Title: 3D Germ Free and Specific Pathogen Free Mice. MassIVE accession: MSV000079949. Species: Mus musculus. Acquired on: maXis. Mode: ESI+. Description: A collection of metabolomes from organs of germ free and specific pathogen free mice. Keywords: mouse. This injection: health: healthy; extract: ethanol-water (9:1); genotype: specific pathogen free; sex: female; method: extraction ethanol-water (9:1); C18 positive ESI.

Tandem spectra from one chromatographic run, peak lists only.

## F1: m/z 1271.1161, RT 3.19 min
[106.0681, 20%],
[192.0731, 9%],
[214.1890, 8%],
[220.0175, 9%],
[270.8577, 15%],
[291.0833, 9%],
[350.1135, 100%],
[350.1674, 9%],
[351.1157, 33%],
[352.1164, 16%],
[393.1159, 11%],
[394.0821, 9%],
[564.0463, 9%],
[713.5544, 13%],
[921.9886, 14%],
[922.0528, 21%],
[924.0323, 11%],
[1129.8229, 8%]

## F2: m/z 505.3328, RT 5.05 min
[112.0706, 10%],
[123.1196, 7%],
[154.9840, 11%],
[202.0370, 7%],
[206.9661, 7%],
[211.1509, 8%],
[226.9293, 6%],
[242.9755, 11%],
[267.0239, 9%],
[270.8936, 7%],
[317.9359, 8%],
[330.1591, 8%],
[410.8503, 8%],
[419.2616, 9%],
[426.0988, 8%],
[441.3705, 8%],
[460.9865, 7%],
[505.3361, 100%]

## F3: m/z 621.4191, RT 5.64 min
[113.0598, 14%],
[201.1594, 10%],
[243.1245, 13%],
[250.9634, 12%],
[294.1984, 13%],
[329.0478, 14%],
[414.9627, 10%],
[423.0355, 14%],
[426.1895, 11%],
[485.2545, 12%],
[509.2560, 12%],
[519.8480, 13%],
[519.9386, 10%],
[528.4036, 11%],
[530.9015, 11%],
[542.8306, 10%],
[546.9836, 10%],
[621.4137, 100%]

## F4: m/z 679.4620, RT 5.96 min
[99.9846, 10%],
[118.0945, 12%],
[160.0384, 9%],
[172.9533, 14%],
[216.1339, 10%],
[218.9280, 13%],
[357.2108, 11%],
[365.9460, 9%],
[414.2703, 12%],
[415.0110, 11%],
[457.4850, 11%],
[459.9799, 10%],
[504.9406, 11%],
[517.1183, 9%],
[533.8366, 10%],
[572.9188, 9%],
[575.2622, 10%],
[679.4556, 100%]

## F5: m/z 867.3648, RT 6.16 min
[231.1169, 5%],
[262.8147, 6%],
[364.1989, 6%],
[367.7012, 5%],
[394.1650, 4%],
[427.1954, 5%],
[437.1967, 11%],
[446.0311, 5%],
[453.1678, 100%],
[454.1699, 17%],
[455.1700, 14%],
[455.3744, 4%],
[464.1890, 4%],
[615.1849, 5%],
[623.0244, 6%],
[674.9822, 5%],
[733.0354, 5%],
[809.3638, 5%]

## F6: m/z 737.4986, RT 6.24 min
[172.9976, 11%],
[216.8942, 10%],
[243.0994, 8%],
[256.1288, 9%],
[393.9595, 11%],
[424.1027, 9%],
[437.1823, 27%],
[440.1392, 9%],
[448.2669, 10%],
[503.1371, 10%],
[543.0522, 8%],
[549.2773, 9%],
[567.9996, 9%],
[592.9893, 9%],
[600.6378, 11%],
[713.7132, 12%],
[717.0149, 9%],
[737.4958, 100%]

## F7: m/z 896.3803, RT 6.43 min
[337.9375, 12%],
[422.2054, 13%],
[438.2271, 15%],
[446.1861, 12%],
[457.2424, 16%],
[494.3562, 15%],
[561.9047, 12%],
[614.1669, 22%],
[615.9193, 13%],
[616.1744, 98%],
[617.1744, 100%],
[618.1665, 28%],
[618.2036, 22%],
[672.1214, 18%],
[675.1314, 13%],
[679.1403, 12%],
[727.0140, 20%],
[837.1674, 14%]

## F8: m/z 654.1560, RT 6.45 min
[555.1538, 2%],
[557.1653, 7%],
[558.1631, 4%],
[614.1796, 11%],
[616.1770, 100%],
[617.1796, 30%],
[634.1742, 4%]

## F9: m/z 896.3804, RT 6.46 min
[80.9504, 12%],
[178.0276, 10%],
[244.1607, 9%],
[353.2730, 9%],
[541.8904, 10%],
[585.3035, 9%],
[606.6503, 9%],
[614.1827, 12%],
[615.1825, 19%],
[615.9886, 10%],
[616.1733, 100%],
[617.1772, 34%],
[634.5636, 11%],
[656.1746, 10%],
[676.9355, 9%],
[775.0458, 15%],
[791.1162, 11%],
[813.0210, 9%]

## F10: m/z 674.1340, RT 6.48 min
[381.0550, 5%],
[521.1428, 18%],
[522.1298, 8%],
[539.1564, 7%],
[550.1992, 6%],
[557.1594, 8%],
[558.1643, 5%],
[594.1672, 19%],
[595.1754, 9%],
[595.2073, 10%],
[612.1887, 6%],
[614.1795, 15%],
[614.9385, 6%],
[616.1769, 100%],
[617.1839, 26%],
[618.1744, 13%],
[619.1788, 8%],
[656.1730, 9%]

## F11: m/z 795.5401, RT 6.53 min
[117.0897, 12%],
[183.1535, 8%],
[193.0851, 9%],
[212.9511, 11%],
[293.9012, 10%],
[525.0856, 9%],
[580.3165, 9%],
[653.5507, 8%],
[664.9938, 8%],
[678.1452, 15%],
[678.1970, 9%],
[690.0847, 10%],
[694.1461, 8%],
[728.1445, 8%],
[733.0286, 9%],
[756.1187, 8%],
[760.1197, 8%],
[795.5396, 100%]

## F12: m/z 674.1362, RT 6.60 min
[104.1110, 13%],
[117.0899, 10%],
[184.0669, 11%],
[202.8034, 10%],
[345.2598, 10%],
[521.1356, 14%],
[533.1752, 12%],
[602.1200, 12%],
[614.1740, 12%],
[615.1993, 10%],
[616.1759, 100%],
[617.1819, 29%],
[618.1881, 20%],
[630.7985, 11%],
[638.1545, 15%],
[656.1722, 18%],
[657.1719, 17%],
[658.2251, 10%]

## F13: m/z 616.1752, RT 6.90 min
[355.7467, 5%],
[389.2861, 6%],
[408.7776, 6%],
[459.2466, 5%],
[476.2362, 4%],
[498.1436, 6%],
[528.9742, 3%],
[539.0341, 4%],
[539.8744, 3%],
[557.1638, 35%],
[558.1661, 15%],
[559.1650, 5%],
[559.2548, 4%],
[570.8790, 4%],
[591.3107, 4%],
[614.1732, 20%],
[614.5681, 4%],
[616.1772, 100%]

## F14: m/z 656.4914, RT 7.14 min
[126.0573, 14%],
[139.1492, 12%],
[141.0692, 11%],
[157.1246, 21%],
[170.9955, 12%],
[288.9236, 10%],
[342.3149, 12%],
[457.3361, 13%],
[499.3546, 11%],
[558.1530, 12%],
[572.9282, 12%],
[605.2117, 11%],
[614.1804, 13%],
[615.2143, 12%],
[616.1747, 100%],
[616.2698, 11%],
[617.1759, 11%],
[632.9822, 12%]

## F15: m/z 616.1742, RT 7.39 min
[103.0529, 13%],
[281.1810, 16%],
[291.2325, 12%],
[311.9844, 11%],
[341.2979, 12%],
[367.2171, 14%],
[385.1906, 13%],
[504.3000, 18%],
[516.0698, 12%],
[543.1497, 14%],
[556.5693, 13%],
[557.1626, 48%],
[558.1683, 18%],
[559.1655, 21%],
[564.7120, 12%],
[614.1774, 21%],
[614.2136, 16%],
[616.1734, 100%]

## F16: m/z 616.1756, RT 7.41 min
[291.1916, 11%],
[323.9754, 10%],
[339.8695, 12%],
[389.1605, 12%],
[401.1849, 13%],
[428.8110, 10%],
[433.5165, 11%],
[435.1322, 13%],
[461.2379, 11%],
[482.1802, 10%],
[555.2285, 12%],
[557.1611, 41%],
[558.1735, 11%],
[558.1818, 10%],
[558.9303, 12%],
[559.1572, 12%],
[614.1343, 16%],
[616.1758, 100%]

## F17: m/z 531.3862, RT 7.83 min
[111.0397, 10%],
[121.0659, 10%],
[143.0119, 11%],
[151.9772, 11%],
[217.0496, 12%],
[230.9326, 10%],
[234.8733, 9%],
[283.3251, 13%],
[325.9467, 11%],
[341.3153, 11%],
[350.8710, 10%],
[371.1704, 11%],
[410.8629, 10%],
[412.9968, 11%],
[480.0704, 10%],
[509.8570, 15%],
[516.2823, 10%],
[531.3854, 100%]

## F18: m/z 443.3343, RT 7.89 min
[93.0661, 8%],
[120.0532, 8%],
[142.9477, 7%],
[151.0132, 11%],
[175.0300, 11%],
[202.2151, 8%],
[203.0329, 11%],
[223.9924, 8%],
[241.1942, 7%],
[253.1505, 8%],
[284.2562, 11%],
[315.1915, 10%],
[318.1275, 11%],
[365.1100, 7%],
[399.2210, 10%],
[405.2770, 9%],
[437.1587, 9%],
[443.3355, 100%]

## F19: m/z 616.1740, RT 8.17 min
[87.0489, 11%],
[124.0298, 14%],
[194.9540, 14%],
[246.2269, 12%],
[279.0810, 12%],
[282.2547, 14%],
[310.1887, 11%],
[364.0235, 14%],
[371.3112, 13%],
[375.0861, 17%],
[488.9778, 12%],
[556.1696, 15%],
[557.1562, 21%],
[558.1697, 28%],
[558.2061, 12%],
[559.1334, 17%],
[602.2651, 12%],
[616.1729, 100%]

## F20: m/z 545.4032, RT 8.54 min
[156.0972, 9%],
[163.1465, 11%],
[177.1693, 11%],
[184.0643, 11%],
[193.0385, 16%],
[238.9457, 11%],
[239.9393, 12%],
[271.2603, 9%],
[295.2767, 19%],
[344.1342, 15%],
[350.2160, 11%],
[356.9779, 11%],
[361.2723, 13%],
[512.4683, 9%],
[541.4973, 14%],
[541.5621, 8%],
[543.3538, 8%],
[545.4001, 100%]

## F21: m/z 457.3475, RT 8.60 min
[101.0229, 10%],
[162.0516, 8%],
[181.1578, 12%],
[191.0497, 10%],
[201.0579, 9%],
[233.0461, 14%],
[284.0150, 12%],
[297.9918, 17%],
[315.1492, 10%],
[339.2803, 10%],
[343.2113, 9%],
[353.0827, 8%],
[353.2574, 10%],
[360.1210, 10%],
[361.2120, 12%],
[415.2177, 12%],
[455.2388, 9%],
[457.3507, 100%]

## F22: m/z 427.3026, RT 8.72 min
[98.9833, 14%],
[113.0535, 14%],
[115.1151, 13%],
[116.9588, 18%],
[118.9818, 12%],
[129.0477, 12%],
[158.9865, 14%],
[160.9854, 22%],
[174.9932, 12%],
[189.0081, 19%],
[243.0655, 19%],
[265.1272, 13%],
[371.1858, 18%],
[425.2173, 18%],
[425.2689, 13%],
[425.2993, 15%],
[425.3362, 16%],
[427.3002, 100%]

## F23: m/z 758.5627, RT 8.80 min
[77.0809, 8%],
[87.1141, 10%],
[108.0893, 9%],
[132.1028, 7%],
[149.0166, 7%],
[184.0725, 100%],
[185.0731, 12%],
[186.0777, 7%],
[259.1985, 8%],
[266.8778, 8%],
[283.2502, 8%],
[383.2853, 7%],
[395.2430, 8%],
[487.3275, 9%],
[614.2630, 9%],
[627.2836, 8%],
[704.8671, 7%],
[742.5327, 9%]

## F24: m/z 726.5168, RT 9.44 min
[117.0891, 23%],
[122.9408, 14%],
[157.1168, 14%],
[177.1145, 12%],
[196.8710, 10%],
[215.1380, 10%],
[342.2259, 11%],
[356.9319, 11%],
[387.3269, 10%],
[390.3844, 12%],
[392.8470, 10%],
[414.2612, 11%],
[438.8841, 11%],
[664.4501, 13%],
[685.4358, 100%],
[686.4313, 39%],
[687.4489, 14%],
[723.3940, 12%]

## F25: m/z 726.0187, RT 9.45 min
[117.0875, 14%],
[175.1401, 20%],
[176.1517, 16%],
[184.0800, 15%],
[215.1481, 14%],
[244.0888, 13%],
[244.1633, 17%],
[245.1801, 15%],
[254.8321, 17%],
[267.1826, 19%],
[361.2707, 27%],
[400.8263, 14%],
[505.3147, 15%],
[651.1287, 14%],
[663.4368, 23%],
[664.4606, 19%],
[685.4329, 100%],
[686.4389, 34%]

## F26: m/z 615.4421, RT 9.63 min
[111.1214, 11%],
[113.1274, 9%],
[178.1098, 9%],
[184.8833, 8%],
[210.0317, 8%],
[216.8944, 9%],
[273.1427, 8%],
[284.2594, 8%],
[284.8127, 9%],
[305.0295, 8%],
[345.0974, 10%],
[347.3092, 11%],
[374.0444, 11%],
[404.2850, 9%],
[441.3748, 9%],
[505.2532, 12%],
[611.8926, 10%],
[615.4437, 100%]

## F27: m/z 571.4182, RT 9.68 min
[117.9561, 10%],
[135.0827, 12%],
[140.9605, 12%],
[191.1154, 10%],
[283.9610, 10%],
[284.1989, 10%],
[284.2923, 13%],
[287.1454, 10%],
[288.1366, 10%],
[299.3140, 12%],
[312.3214, 12%],
[360.3393, 11%],
[398.0814, 12%],
[490.8882, 9%],
[501.6756, 12%],
[540.0914, 10%],
[554.3483, 9%],
[571.4161, 100%]

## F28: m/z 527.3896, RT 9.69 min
[184.8849, 14%],
[188.9068, 13%],
[241.9632, 9%],
[245.9155, 11%],
[255.2451, 12%],
[263.1142, 9%],
[270.9720, 10%],
[310.9739, 10%],
[327.2037, 9%],
[341.1204, 13%],
[345.8101, 9%],
[383.3862, 10%],
[427.3141, 12%],
[524.3712, 12%],
[525.3412, 12%],
[525.3881, 13%],
[525.4505, 10%],
[527.3911, 100%]

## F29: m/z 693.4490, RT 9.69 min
[109.1001, 14%],
[184.0691, 12%],
[188.0281, 13%],
[193.0908, 12%],
[211.0872, 13%],
[284.8100, 13%],
[284.8493, 13%],
[321.2406, 11%],
[401.1969, 11%],
[415.2374, 12%],
[423.8325, 12%],
[495.2802, 14%],
[505.3535, 15%],
[607.3810, 13%],
[689.4278, 11%],
[690.4713, 17%],
[691.4410, 18%],
[693.4540, 100%]

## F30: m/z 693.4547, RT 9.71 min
[131.0354, 11%],
[135.1104, 10%],
[149.0529, 10%],
[177.0184, 12%],
[190.1109, 11%],
[190.9026, 11%],
[286.9770, 10%],
[417.2450, 10%],
[436.1530, 10%],
[437.2229, 18%],
[480.2834, 10%],
[505.3459, 25%],
[506.3517, 10%],
[531.4230, 12%],
[551.5017, 11%],
[690.5900, 12%],
[691.4415, 14%],
[693.4525, 100%]
